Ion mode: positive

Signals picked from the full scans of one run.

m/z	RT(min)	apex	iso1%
354.285	16.52	6.4e1	-
639.535	16.52	6.3e1	-
392.299	16.52	5.4e1	-
927.235	16.52	4.2e1	-
572.506	16.53	1.2e2	-
493.434	16.53	1.2e2	-
658.608	16.53	1.1e2	-
479.414	16.53	9.9e1	-
715.575	16.53	9.5e1	-
435.355	16.53	9.0e1	-
740.621	16.53	7.2e1	-
611.613	16.53	7.0e1	-
513.508	16.53	6.7e1	-
422.367	16.53	6.7e1	-
639.631	16.53	6.6e1	-
446.349	16.53	6.4e1	-
355.294	16.53	5.9e1	-
352.299	16.53	5.2e1	-
444.341	16.53	4.6e1	-
427.384	16.53	4.5e1	-
703.671	16.53	4.4e1	-
139.991	16.53	3.9e1	-
678.649	16.54	1.1e2	53
557.448	16.54	1.1e2	-
531.443	16.54	9.8e1	-
616.450	16.54	8.2e1	-
924.245	16.54	6.4e1	-
460.366	16.54	6.4e1	-
368.309	16.54	6.2e1	-
624.496	16.54	6.0e1	-
471.365	16.54	5.7e1	-
102.092	16.54	4.8e1	-
735.441	16.55	1.0e2	-
641.551	16.55	7.9e1	-
474.389	16.55	7.8e1	-
408.354	16.55	7.2e1	-
393.313	16.55	6.2e1	-
471.356	16.55	5.5e1	-
349.288	16.55	4.9e1	-
398.363	16.55	4.5e1	-
457.338	16.55	4.4e1	-
428.413	16.55	4.1e1	-
629.533	16.56	1.1e2	-
599.501	16.56	1.1e2	-
527.422	16.56	1.0e2	-
659.506	16.56	9.3e1	-
513.412	16.56	8.7e1	-
710.626	16.56	6.5e1	-
694.702	16.56	4.3e1	-
452.405	16.57	1.3e2	-
647.612	16.57	1.0e2	-
746.548	16.57	9.5e1	-
486.392	16.57	7.9e1	-
751.504	16.57	5.0e1	-
405.311	16.57	4.3e1	-
500.514	16.57	4.0e1	-
345.240	16.57	4.0e1	-
617.459	16.57	1.5e2	-
607.578	16.57	1.5e2	-
577.539	16.57	1.5e2	-
571.459	16.57	1.3e2	-
603.531	16.57	1.3e2	-
491.424	16.57	1.2e2	-
627.526	16.57	1.0e2	-
597.493	16.57	7.9e1	-
415.297	16.57	7.8e1	-
659.611	16.57	6.9e1	-
697.574	16.57	6.7e1	-
469.435	16.57	6.3e1	-
633.419	16.57	5.4e1	-
761.584	16.57	4.4e1	-
195.122	16.57	3.7e1	-
669.184	16.58	1.5e2	-
556.445	16.58	1.5e2	-
462.395	16.58	8.8e1	-
610.512	16.58	8.8e1	-
450.391	16.58	8.5e1	-
556.567	16.58	6.2e1	-
625.625	16.58	6.1e1	-
433.343	16.58	6.1e1	-
313.235	16.58	5.6e1	-
700.183	16.58	5.4e1	-
725.602	16.58	5.2e1	-
677.654	16.58	5.1e1	-
718.694	16.58	4.8e1	-
584.605	16.58	4.7e1	-
655.197	16.58	3.8e1	-
920.669	16.58	3.7e1	-
643.547	16.59	1.0e2	-
475.384	16.59	7.8e1	-
540.437	16.59	7.4e1	-
381.316	16.59	5.5e1	-
458.360	16.59	4.9e1	-
693.692	16.59	3.7e1	-
684.184	16.59	3.6e1	-
466.419	16.60	1.4e2	-
512.399	16.60	1.1e2	-
665.655	16.60	6.8e1	-
716.676	16.60	5.8e1	-
434.365	16.60	5.2e1	-
561.490	16.61	1.5e2	-
582.480	16.61	1.3e2	-
615.164	16.61	5.9e1	-
654.198	16.61	4.5e1	-
539.511	16.62	1.5e2	-
517.426	16.62	1.2e2	-
423.346	16.62	1.1e2	-
587.504	16.62	1.1e2	-
640.552	16.62	1.0e2	-
554.447	16.62	8.3e1	-
637.624	16.62	8.3e1	-
675.639	16.62	6.0e1	-
402.286	16.62	5.6e1	-
481.439	16.63	1.3e2	-
521.464	16.63	1.3e2	-
502.411	16.63	9.8e1	-
501.392	16.63	9.2e1	-
704.672	16.63	8.4e1	-
500.404	16.63	7.0e1	-
527.528	16.63	6.2e1	-
760.567	16.63	4.7e1	-
750.545	16.63	4.0e1	-
765.511	16.63	3.8e1	-
414.393	16.63	3.4e1	-
676.649	16.63	1.3e2	-
447.344	16.63	1.3e2	-
450.397	16.63	1.2e2	-
658.609	16.63	1.2e2	-
543.437	16.63	1.1e2	-
545.466	16.63	9.9e1	-
585.492	16.63	9.0e1	-
575.413	16.63	6.8e1	-
702.674	16.63	5.4e1	-
621.397	16.63	3.9e1	-
357.258	16.64	1.2e2	-
638.632	16.64	1.2e2	-
671.572	16.64	8.6e1	-
448.369	16.64	7.5e1	-
489.331	16.64	6.6e1	-
420.355	16.64	5.6e1	-
793.548	16.64	5.4e1	-
689.657	16.64	4.7e1	-
715.571	16.64	4.5e1	-
615.529	16.65	1.5e2	-
509.469	16.65	1.3e2	-
503.411	16.65	1.1e2	-
631.575	16.65	1.0e2	-
426.393	16.65	6.9e1	-
434.358	16.65	5.5e1	-
427.383	16.65	5.4e1	-
217.104	16.65	5.4e1	-
742.590	16.65	4.0e1	-
804.536	16.66	1.4e2	-
678.661	16.66	1.1e2	-
475.380	16.66	1.1e2	-
397.330	16.66	8.8e1	-
439.387	16.66	8.2e1	-
705.493	16.66	6.8e1	-
660.476	16.66	6.0e1	-
457.345	16.66	6.0e1	-
500.396	16.66	5.9e1	-
416.302	16.66	4.3e1	-
800.620	16.66	3.4e1	-
429.239	16.67	1.4e2	-
585.482	16.67	1.0e2	-
473.364	16.67	1.0e2	-
415.286	16.67	9.4e1	-
261.148	16.67	9.1e1	-
381.311	16.67	7.1e1	-
651.535	16.67	6.4e1	-
533.356	16.67	6.4e1	-
568.458	16.68	1.4e2	-
476.406	16.68	9.6e1	-
462.396	16.68	8.8e1	-
690.670	16.68	7.9e1	-
354.289	16.68	6.1e1	-
421.342	16.68	5.7e1	-
514.520	16.68	5.1e1	-
394.320	16.68	1.1e2	-
461.372	16.68	1.1e2	-
623.610	16.68	1.0e2	-
459.341	16.68	9.6e1	-
497.466	16.68	9.0e1	-
685.586	16.68	8.7e1	-
651.639	16.68	8.2e1	-
703.537	16.68	7.8e1	-
102.085	16.68	7.0e1	-
541.431	16.68	6.5e1	-
471.364	16.68	5.3e1	-
621.419	16.68	3.9e1	-
556.453	16.69	1.5e2	-
607.585	16.69	1.5e2	-
479.417	16.69	1.3e2	-
615.506	16.69	1.3e2	-
519.455	16.69	1.2e2	-
698.606	16.69	1.1e2	-
495.450	16.69	1.1e2	-
488.399	16.69	9.2e1	-
448.375	16.69	8.9e1	-
372.315	16.69	8.0e1	-
645.599	16.69	7.2e1	-
419.335	16.69	5.1e1	-
291.250	16.69	5.1e1	-
707.472	16.69	4.7e1	-
619.422	16.69	4.5e1	-
528.534	16.69	4.4e1	-
464.405	16.70	1.4e2	-
601.511	16.70	1.2e2	-
547.485	16.70	1.2e2	-
649.616	16.70	8.6e1	-
659.611	16.70	7.8e1	-
456.438	16.70	5.8e1	-
382.333	16.70	4.5e1	-
472.368	16.70	4.3e1	-
182.194	16.70	3.4e1	-
531.428	16.71	1.5e2	-
501.401	16.71	8.2e1	-
541.537	16.71	7.3e1	-
790.586	16.71	6.6e1	-
749.552	16.71	6.2e1	-
489.321	16.71	6.1e1	-
444.340	16.71	4.5e1	-
535.487	16.72	1.3e2	-
468.446	16.72	1.1e2	-
515.415	16.72	9.3e1	-
652.653	16.72	9.3e1	-
666.659	16.72	8.1e1	-
661.627	16.72	7.8e1	-
639.634	16.72	6.5e1	-
660.489	16.72	6.0e1	-
433.348	16.72	5.8e1	-
689.646	16.72	5.2e1	-
754.645	16.72	5.1e1	-
795.537	16.72	5.0e1	-
486.499	16.72	4.0e1	-
626.543	16.73	1.5e2	-
599.510	16.73	1.0e2	-
453.396	16.73	8.8e1	-
422.359	16.73	8.1e1	-
746.555	16.73	7.9e1	-
355.287	16.73	4.8e1	-
428.410	16.73	4.1e1	-
383.329	16.73	3.7e1	-
600.529	16.74	1.5e2	-
559.484	16.74	1.1e2	-
635.608	16.74	1.1e2	-
724.616	16.74	6.1e1	-
730.684	16.74	5.2e1	-
635.592	16.74	1.2e2	-
569.455	16.74	9.5e1	-
497.476	16.74	8.5e1	-
454.432	16.74	7.4e1	-
701.543	16.74	6.8e1	-
541.546	16.74	6.6e1	-
716.544	16.74	6.1e1	-
217.107	16.74	6.1e1	-
406.336	16.74	4.5e1	-
528.543	16.74	4.3e1	-
786.599	16.74	3.8e1	-
619.572	16.75	1.5e2	-
449.373	16.75	1.1e2	-
543.443	16.75	1.1e2	-
502.422	16.75	1.1e2	-
489.401	16.75	8.8e1	-
273.165	16.75	7.7e1	-
513.509	16.75	6.5e1	-
745.575	16.75	5.9e1	-
368.313	16.75	5.2e1	-
711.611	16.75	5.2e1	-
717.555	16.75	5.0e1	-
336.289	16.75	4.3e1	-
603.544	16.76	1.4e2	-
645.567	16.76	1.3e2	-
584.487	16.76	1.2e2	-
491.412	16.76	1.1e2	-
499.391	16.76	9.3e1	-
643.563	16.76	9.2e1	-
501.394	16.76	9.1e1	-
456.446	16.76	5.5e1	-
409.342	16.76	4.7e1	-
531.420	16.77	1.4e2	-
468.374	16.77	1.0e2	-
513.409	16.77	8.9e1	-
663.644	16.77	8.7e1	-
714.671	16.77	6.6e1	-
584.593	16.77	6.2e1	-
749.528	16.77	5.1e1	-
355.295	16.77	4.5e1	-
760.565	16.77	4.4e1	-
621.590	16.78	1.5e2	-
640.558	16.78	1.2e2	-
493.440	16.78	1.2e2	-
641.543	16.78	9.0e1	-
439.392	16.78	8.1e1	-
746.547	16.78	8.1e1	-
399.301	16.78	7.1e1	-
772.602	16.78	5.1e1	-
575.517	16.79	1.2e2	-
447.347	16.79	1.1e2	-
540.430	16.79	8.9e1	-
680.583	16.79	8.5e1	-
597.488	16.79	7.8e1	-
788.589	16.79	6.4e1	-
803.580	16.79	3.6e1	-
658.497	16.79	1.5e2	-
633.583	16.79	1.3e2	-
487.375	16.79	1.2e2	-
637.627	16.79	8.2e1	-
583.477	16.79	8.2e1	-
434.369	16.79	6.0e1	-
382.327	16.79	4.6e1	-
744.710	16.79	4.4e1	-
322.291	16.79	3.4e1	-
553.534	16.80	1.4e2	-
507.450	16.80	1.4e2	-
504.433	16.80	1.3e2	-
466.419	16.80	1.2e2	-
599.502	16.80	1.1e2	-
516.440	16.80	9.9e1	-
461.376	16.80	9.8e1	-
483.451	16.80	8.5e1	-
354.283	16.80	5.8e1	-
672.620	16.81	1.3e2	-
598.506	16.81	1.3e2	-
517.436	16.81	1.0e2	-
627.534	16.81	9.2e1	-
443.333	16.81	9.1e1	-
486.395	16.81	7.2e1	-
527.523	16.81	7.1e1	-
397.327	16.81	6.3e1	-
102.093	16.81	5.5e1	-
389.281	16.81	4.1e1	-
519.457	16.82	1.1e2	-
501.402	16.82	1.0e2	-
850.229	16.82	1.0e2	84
851.225	16.82	9.4e1	85
541.433	16.82	9.3e1	-
704.675	16.82	8.5e1	-
718.683	16.82	6.4e1	-
456.439	16.82	5.9e1	-
483.366	16.82	5.6e1	-
832.630	16.82	5.3e1	-
420.349	16.82	5.3e1	-
427.386	16.82	4.6e1	-
607.579	16.83	1.5e2	-
478.420	16.83	1.5e2	-
624.621	16.83	1.4e2	-
493.431	16.83	1.3e2	-
629.530	16.83	1.1e2	-
499.396	16.83	1.1e2	-
543.435	16.83	1.1e2	-
712.613	16.83	1.1e2	-
422.367	16.83	9.1e1	-
655.550	16.83	8.7e1	-
394.337	16.83	8.5e1	-
616.452	16.83	7.6e1	-
617.458	16.83	7.2e1	-
740.631	16.83	7.1e1	-
411.361	16.83	7.0e1	-
610.500	16.83	6.7e1	-
217.103	16.83	6.6e1	-
790.579	16.83	6.3e1	-
730.699	16.83	5.4e1	-
663.444	16.83	5.2e1	-
485.480	16.83	3.8e1	-
530.446	16.84	1.4e2	-
545.460	16.84	1.1e2	-
671.565	16.84	1.1e2	-
425.372	16.84	8.4e1	-
525.414	16.84	7.5e1	-
403.296	16.84	6.7e1	-
497.370	16.84	6.3e1	-
313.230	16.84	6.2e1	-
746.711	16.84	3.6e1	-
698.597	16.85	1.3e2	-
702.527	16.85	1.2e2	-
678.662	16.85	1.0e2	-
649.636	16.85	8.2e1	-
679.655	16.85	7.3e1	-
742.584	16.85	6.5e1	-
352.299	16.85	5.6e1	-
786.610	16.85	3.8e1	-
619.584	16.85	1.3e2	-
589.526	16.85	1.3e2	-
668.580	16.85	1.1e2	-
514.422	16.85	9.1e1	-
669.576	16.85	7.5e1	-
691.664	16.85	7.2e1	-
570.586	16.85	6.7e1	-
584.597	16.85	5.6e1	-
369.310	16.85	5.4e1	-
706.705	16.85	5.3e1	-
385.285	16.85	4.0e1	-
664.644	16.86	1.5e2	-
526.415	16.86	1.5e2	-
447.356	16.86	1.0e2	-
473.358	16.86	1.0e2	-
467.416	16.86	1.0e2	-
556.564	16.86	7.1e1	-
460.365	16.86	6.9e1	-
